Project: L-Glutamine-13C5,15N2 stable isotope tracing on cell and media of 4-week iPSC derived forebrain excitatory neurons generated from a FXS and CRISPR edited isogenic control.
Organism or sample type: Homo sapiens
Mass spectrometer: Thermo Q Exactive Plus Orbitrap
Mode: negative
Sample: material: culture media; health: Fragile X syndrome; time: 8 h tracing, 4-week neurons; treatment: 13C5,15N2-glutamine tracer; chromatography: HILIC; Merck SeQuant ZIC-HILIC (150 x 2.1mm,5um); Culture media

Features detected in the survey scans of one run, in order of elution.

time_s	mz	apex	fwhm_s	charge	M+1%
329	146.035	7.4e5	21	-	-
329	210.078	7.0e5	14	-	-
329	158.046	7.0e5	14	-	-
329	225.089	5.9e5	4	-	-
329	155.035	5.3e5	13	-	-
329	174.067	4.7e5	14	-	-
329	119.060	4.7e5	10	-	-
329	158.071	4.2e5	14	-	-
329	117.019	4.1e5	6	-	-
329	200.057	4.1e5	11	-	-
329	142.040	4.0e5	14	-	-
329	205.073	3.7e5	21	-	-
329	169.051	3.7e5	14	-	-
329	255.100	3.6e5	3	-	-
329	158.035	3.5e5	13	-	-
329	188.093	3.5e5	16	-	-
329	243.100	3.4e5	4	-	-
329	224.094	3.2e5	3	-	-
329	199.062	3.0e5	14	-	-
329	182.047	3.0e5	10	-	-
329	226.073	2.9e5	7	-	-
329	242.105	2.8e5	4	-	-
329	232.084	2.7e5	8	-	-
329	115.029	2.7e5	8	-	-
329	241.084	2.6e5	7	-	-
329	190.062	2.6e5	13	-	-
329	229.084	2.5e5	11	-	-
329	181.051	2.3e5	8	-	-
329	170.046	2.3e5	13	-	-
329	227.104	2.3e5	4	-	-
329	197.082	2.3e5	20	-	-
329	126.904	2.2e5	17	-	-
329	223.074	2.2e5	4	-	-
329	148.062	2.2e5	7	-	-
329	187.073	2.1e5	13	-	-
329	218.068	2.1e5	13	-	-
329	271.096	2.1e5	4	-	-
329	172.070	2.1e5	23	-	-
329	152.082	2.1e5	34	-	-
329	106.980	2.0e5	57	-	-
329	119.043	2.0e5	13	-	-
329	117.045	2.0e5	14	-	-
329	215.094	1.9e5	16	-	-
329	251.071	1.9e5	13	-	-
329	264.100	1.8e5	7	-	-
329	256.120	1.7e5	6	-	-
329	269.116	1.7e5	8	-	-
329	149.071	1.6e5	13	-	-
329	222.078	1.6e5	7	-	-
329	231.088	1.6e5	11	-	-
329	246.099	1.6e5	3	-	-
329	267.100	1.6e5	13	-	-
329	244.083	1.5e5	13	-	-
329	221.104	1.5e5	9	-	-
329	249.089	1.4e5	7	-	-
329	244.120	1.4e5	8	-	-
329	282.111	1.3e5	11	-	-
329	294.111	1.3e5	6	-	-
329	248.079	1.2e5	4	-	-
329	129.045	1.2e5	8	-	-
329	268.095	1.2e5	8	-	-
329	273.111	1.2e5	13	-	-
329	242.068	1.1e5	8	-	-
329	226.084	1.1e5	13	-	-
329	296.127	1.1e5	6	-	-
329	270.112	1.0e5	6	-	-
329	285.111	1.0e5	8	-	-
330	435.176	5.9e5	15	1	29
331	131.083	4.5e5	31	-	-
331	275.048	1.2e5	14	-	-
331	240.084	1.1e5	18	-	-
331	97.044	1.0e5	24	-	-
331	266.116	1.1e5	7	-	-
332	79.953	2.5e5	11	-	-
332	299.092	2.5e5	24	-	-
332	257.115	1.9e5	12	-	-
332	448.180	1.7e5	54	-	-
334	116.024	8.3e5	13	-	-
334	152.046	7.5e5	8	-	-
334	115.014	7.0e5	6	-	-
334	117.019	6.8e5	6	-	-
334	184.062	6.8e5	13	-	-
334	135.030	6.5e5	13	-	-
334	214.073	6.2e5	13	-	-
334	135.055	6.1e5	10	-	-
334	164.046	6.0e5	14	-	-
334	150.030	6.0e5	10	-	-
334	138.030	6.0e5	16	-	-
334	123.019	5.6e5	8	-	-
334	166.061	5.5e5	8	-	-
334	191.057	5.2e5	14	-	-
334	165.077	5.1e5	16	-	-
334	191.093	5.0e5	6	-	-
334	139.050	5.0e5	23	-	-
334	140.045	5.0e5	6	-	-
334	120.019	4.9e5	14	-	-
334	160.062	4.7e5	14	-	-
334	200.094	4.7e5	16	-	-
334	164.082	4.7e5	16	-	-
334	203.093	4.6e5	16	-	-
334	135.067	4.6e5	14	-	-
334	147.030	4.6e5	14	-	-
334	151.050	4.6e5	14	-	-
334	236.974	4.4e5	21	-	-
334	98.035	4.4e5	10	-	-
334	174.078	4.2e5	13	-	-
334	178.061	4.2e5	11	-	-
334	159.030	4.1e5	14	-	-
334	162.078	4.1e5	13	-	-
334	228.089	4.0e5	4	-	-
334	127.050	3.9e5	7	-	-
334	177.041	3.7e5	6	-	-
334	176.046	3.5e5	20	-	-
334	151.062	3.4e5	13	-	-
334	179.057	3.4e5	16	-	-
334	211.073	3.3e5	21	-	-
334	137.046	3.2e5	10	-	-
334	230.104	3.2e5	7	-	-
334	97.003	3.1e5	6	-	-
334	203.057	3.0e5	13	-	-
334	199.073	3.0e5	10	-	-
334	100.003	3.0e5	8	-	-
334	118.004	2.8e5	13	-	-
334	79.029	2.7e5	8	-	-
334	149.035	2.6e5	4	-	-
334	143.035	2.6e5	14	-	-
334	116.034	2.6e5	32	-	-
334	253.086	2.6e5	7	-	-
334	218.104	2.4e5	21	-	-
334	176.057	2.4e5	7	-	-
334	144.019	2.3e5	8	-	-
334	189.041	2.2e5	10	-	-
334	201.089	2.2e5	13	-	-
334	185.046	2.1e5	6	-	-
334	180.077	2.1e5	14	-	-
334	251.105	2.1e5	10	-	-
334	121.059	2.1e5	6	-	-
334	153.066	2.1e5	10	-	-
334	155.045	1.8e5	8	-	-
334	96.044	1.5e5	14	-	-
334	160.070	1.4e5	11	-	-
334	126.019	1.4e5	8	-	-
334	72.008	1.2e5	16	-	-
334	278.116	1.2e5	8	-	-
334	103.029	1.2e5	7	-	-
334	185.154	1.1e5	114	-	-
334	231.100	1.1e5	4	-	-
334	258.100	1.1e5	7	-	-
334	221.068	1.0e5	5	-	-
334	263.105	1.0e5	6	-	-
334	234.100	1.0e5	8	-	-
335	237.072	4.1e5	25	-	-
335	475.155	1.1e5	8	-	-
335	237.212	3.3e5	5	-	-
337	114.018	4.1e5	4	-	-
337	129.038	1.4e5	7	-	-
337	140.071	1.0e5	98	-	-
338	212.075	1.1e5	104	-	-
339	130.040	5.5e5	6	-	-
339	265.050	1.7e5	16	-	-
341	441.167	1.3e5	15	-	-
341	555.198	1.1e5	10	-	-
342	119.034	4.4e5	10	-	-
342	204.085	1.9e5	14	-	-
342	513.147	1.6e5	18	-	-
342	414.101	1.3e5	7	-	-
344	757.255	1.3e5	7	-	-
344	94.003	1.1e5	6	-	-
345	154.057	2.1e5	20	-	-
345	419.043	1.5e5	7	-	-
345	458.201	1.3e5	14	-	-
345	375.135	1.0e5	10	-	-
345	429.119	1.7e5	11	1	16
347	176.002	7.1e5	17	-	-
348	150.043	1.6e5	17	-	-
348	489.035	2.2e5	10	1	22
349	124.990	5.3e5	16	-	-
351	146.045	8.0e5	19	-	-
351	299.066	2.0e5	12	1	12
351	322.069	1.1e5	14	-	-
352	76.969	7.5e5	40	-	-
352	119.034	6.2e5	16	1	6
352	93.045	1.7e5	17	-	-
352	225.064	9.9e4	12	1	6
354	130.040	4.5e5	25	-	-
354	146.071	1.9e5	46	-	-
354	146.035	1.4e5	28	-	-
354	158.046	1.1e5	20	-	-
354	127.075	9.6e4	68	-	-
357	416.098	3.6e5	27	1	14
357	161.008	1.1e5	15	-	-
360	82.028	6.4e5	41	-	-
360	82.040	4.4e5	42	-	-
360	114.018	1.7e5	39	-	-
361	75.007	4.7e5	51	-	-
361	80.964	4.5e5	46	-	-
362	116.927	1.3e5	77	-	-
364	194.939	1.1e5	38	-	-
367	81.044	6.8e5	55	-	-
367	136.051	5.5e5	29	-	-
